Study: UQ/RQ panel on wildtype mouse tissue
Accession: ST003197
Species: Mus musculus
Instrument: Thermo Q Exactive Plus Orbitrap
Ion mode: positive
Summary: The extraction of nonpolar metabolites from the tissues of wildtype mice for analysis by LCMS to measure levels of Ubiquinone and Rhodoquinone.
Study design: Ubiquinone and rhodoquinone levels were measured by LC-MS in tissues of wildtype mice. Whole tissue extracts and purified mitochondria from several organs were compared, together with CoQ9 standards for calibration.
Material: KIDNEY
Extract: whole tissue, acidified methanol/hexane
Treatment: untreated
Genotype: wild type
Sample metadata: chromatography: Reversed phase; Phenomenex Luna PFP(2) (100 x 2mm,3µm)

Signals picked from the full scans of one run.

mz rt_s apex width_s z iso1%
844.463 626 1.9e4 7 - -
839.630 626 1.7e4 5 - -
778.464 626 1.5e4 1 - -
785.504 626 1.5e4 2 - -
833.601 627 2.0e4 6 - -
838.633 627 2.5e4 13 - -
785.491 627 2.0e4 3 - -
740.250 627 2.1e4 33 - -
814.669 627 4.0e4 1 - -
784.590 627 2.9e4 19 - -
756.559 627 2.2e4 38 - -
803.476 627 1.6e4 1 - -
883.531 627 1.9e4 7 - -
850.475 627 1.6e4 2 - -
902.593 628 2.6e4 3 - -
802.456 628 2.3e4 5 - -
740.743 628 1.8e4 26 - -
886.545 628 1.6e4 5 - -
907.602 628 2.0e4 2 - -
620.439 628 2.2e4 21 - -
848.465 628 2.0e4 10 - -
833.589 628 1.9e4 2 - -
912.561 628 1.5e4 1 - -
829.563 628 2.6e4 22 - -
691.510 628 1.9e4 30 - -
840.438 629 2.3e4 12 - -
795.574 629 1.6e4 1 - -
926.520 629 1.6e4 9 - -
890.605 629 2.0e4 1 - -
912.580 629 1.9e4 4 - -
804.484 629 1.6e4 2 - -
755.575 629 2.3e4 20 - -
929.772 630 2.1e4 14 - -
878.583 630 1.9e4 2 - -
785.502 630 1.6e4 4 - -
890.581 630 1.7e4 2 - -
833.588 630 1.7e4 1 - -
804.473 630 1.7e4 2 - -
817.575 630 1.6e4 14 - -
902.590 631 2.5e4 1 - -
907.629 631 2.5e4 3 - -
812.618 631 4.7e4 2 - -
832.242 631 2.0e4 29 - -
779.588 632 1.9e4 1 - -
690.507 632 3.8e4 42 - -
801.698 632 2.6e4 7 - -
912.564 632 1.8e4 3 - -
796.585 633 3.4e4 4 - -
785.497 633 1.7e4 7 - -
812.618 633 5.1e4 1 - -
883.540 633 1.9e4 2 - -
840.584 633 1.6e4 7 - -
848.468 633 1.6e4 2 - -
816.723 634 2.8e4 3 - -
834.511 634 1.5e4 1 - -
814.646 634 3.9e4 9 - -
779.588 634 1.7e4 3 - -
829.564 635 3.0e4 14 - -
890.602 635 2.3e4 3 - -
796.558 635 3.3e4 2 - -
810.509 635 3.0e4 4 - -
878.569 635 1.8e4 12 - -
804.485 635 1.9e4 2 - -
816.700 635 2.7e4 5 - -
929.777 635 2.1e4 8 - -
812.618 636 5.2e4 2 - -
890.585 636 2.0e4 1 - -
858.517 636 1.9e4 7 - -
801.697 636 2.8e4 8 - -
860.530 636 1.6e4 7 - -
907.629 636 2.4e4 4 - -
833.603 637 2.3e4 12 - -
886.541 637 1.5e4 2 - -
785.489 637 2.2e4 4 - -
797.529 637 2.1e4 1 - -
838.528 637 3.3e4 11 - -
789.516 638 5.4e4 32 - -
814.670 638 3.8e4 5 - -
850.490 638 2.0e4 14 - -
810.507 638 3.1e4 3 1 49
766.251 638 1.9e4 41 - -
834.506 638 1.6e4 3 - -
902.592 638 2.9e4 3 - -
931.528 638 1.6e4 14 - -
890.601 638 2.2e4 4 - -
747.569 638 1.6e4 2 - -
766.829 639 1.8e4 14 - -
858.530 639 1.8e4 3 - -
804.468 639 2.1e4 5 - -
816.724 639 2.9e4 4 - -
802.460 639 1.8e4 3 - -
901.575 639 1.7e4 4 - -
907.603 640 2.3e4 2 - -
779.584 640 2.0e4 3 - -
810.519 640 2.7e4 1 - -
902.596 640 2.2e4 1 - -
798.543 640 1.8e4 10 - -
835.521 640 1.8e4 2 - -
820.457 640 1.7e4 20 - -
607.506 641 3.8e4 34 - -
787.494 641 1.6e4 8 - -
811.606 642 2.2e4 16 - -
885.556 642 2.8e4 34 - -
929.775 643 2.2e4 7 - -
804.472 643 2.0e4 2 1 62
890.580 643 1.6e4 2 - -
814.670 643 3.9e4 2 - -
785.483 643 1.5e4 1 - -
816.700 643 2.2e4 3 - -
820.451 643 2.0e4 3 - -
830.556 643 1.6e4 7 - -
883.528 643 2.1e4 24 - -
802.450 643 2.5e4 6 - -
608.512 643 2.1e4 27 - -
838.633 644 2.4e4 8 - -
747.584 644 2.1e4 9 - -
779.582 644 2.1e4 3 - -
886.547 644 1.6e4 11 - -
832.243 644 2.1e4 13 - -
801.676 645 2.4e4 3 - -
907.631 645 2.2e4 1 - -
867.468 645 1.6e4 2 - -
766.829 645 1.7e4 1 - -
830.567 646 1.7e4 3 - -
816.724 646 2.8e4 4 - -
804.468 646 2.1e4 2 - -
814.670 646 3.5e4 2 - -
858.515 646 1.9e4 5 - -
810.508 646 2.8e4 7 1 58
858.528 646 2.0e4 3 - -
747.573 646 1.9e4 5 - -
802.444 646 1.9e4 2 - -
779.581 647 2.2e4 1 - -
907.630 647 2.3e4 1 - -
832.251 647 1.8e4 3 - -
739.512 647 2.1e4 22 - -
801.696 647 2.3e4 4 - -
798.539 647 1.9e4 14 - -
814.645 647 3.2e4 2 - -
902.591 647 2.7e4 4 - -
779.569 647 2.3e4 1 - -
811.608 647 2.0e4 7 - -
829.568 648 3.1e4 10 - -
850.487 648 2.2e4 6 - -
817.578 648 1.7e4 19 - -
838.633 648 2.3e4 8 - -
810.600 648 4.5e4 23 - -
814.667 648 4.1e4 1 - -
779.578 648 2.1e4 1 - -
739.516 648 1.8e4 1 - -
766.829 648 1.6e4 1 - -
907.631 648 2.2e4 2 - -
797.530 649 3.9e4 18 - -
850.473 649 1.8e4 1 - -
747.586 649 2.2e4 2 - -
902.574 649 2.8e4 3 - -
814.649 649 3.1e4 2 - -
813.666 649 2.0e4 4 - -
816.701 649 2.2e4 5 - -
746.577 650 4.8e4 37 - -
814.669 650 3.7e4 2 - -
858.517 650 1.8e4 3 - -
912.564 650 1.7e4 15 - -
766.829 651 1.6e4 1 - -
850.477 651 1.9e4 1 - -
813.674 651 1.7e4 1 - -
890.579 651 1.6e4 3 - -
840.567 651 1.6e4 2 - -
878.571 651 1.8e4 17 - -
747.571 652 2.0e4 4 - -
746.567 652 4.2e4 2 - -
814.647 652 3.4e4 1 - -
736.530 652 1.5e4 17 - -
810.507 653 2.7e4 2 1 49
804.466 653 2.3e4 1 - -
907.607 653 1.8e4 2 - -
813.664 654 1.8e4 3 - -
890.603 654 1.9e4 2 - -
838.551 654 2.4e4 2 - -
839.631 654 1.7e4 11 - -
902.593 655 2.7e4 4 - -
801.674 655 1.8e4 3 - -
802.448 655 2.3e4 5 - -
811.607 655 1.7e4 4 - -
746.567 656 4.3e4 4 - -
902.572 656 2.1e4 1 - -
890.603 656 1.8e4 1 - -
820.448 656 2.2e4 13 - -
816.701 656 2.4e4 8 - -
797.550 656 2.5e4 1 - -
838.633 657 2.1e4 10 - -
830.444 657 2.8e4 1 - -
890.578 657 1.6e4 3 - -
846.461 657 1.6e4 7 - -
907.606 657 2.0e4 7 - -
832.458 657 1.9e4 5 - -
912.566 657 1.6e4 2 - -
848.459 657 2.4e4 9 - -
829.575 658 2.2e4 3 - -
747.589 658 1.9e4 2 - -
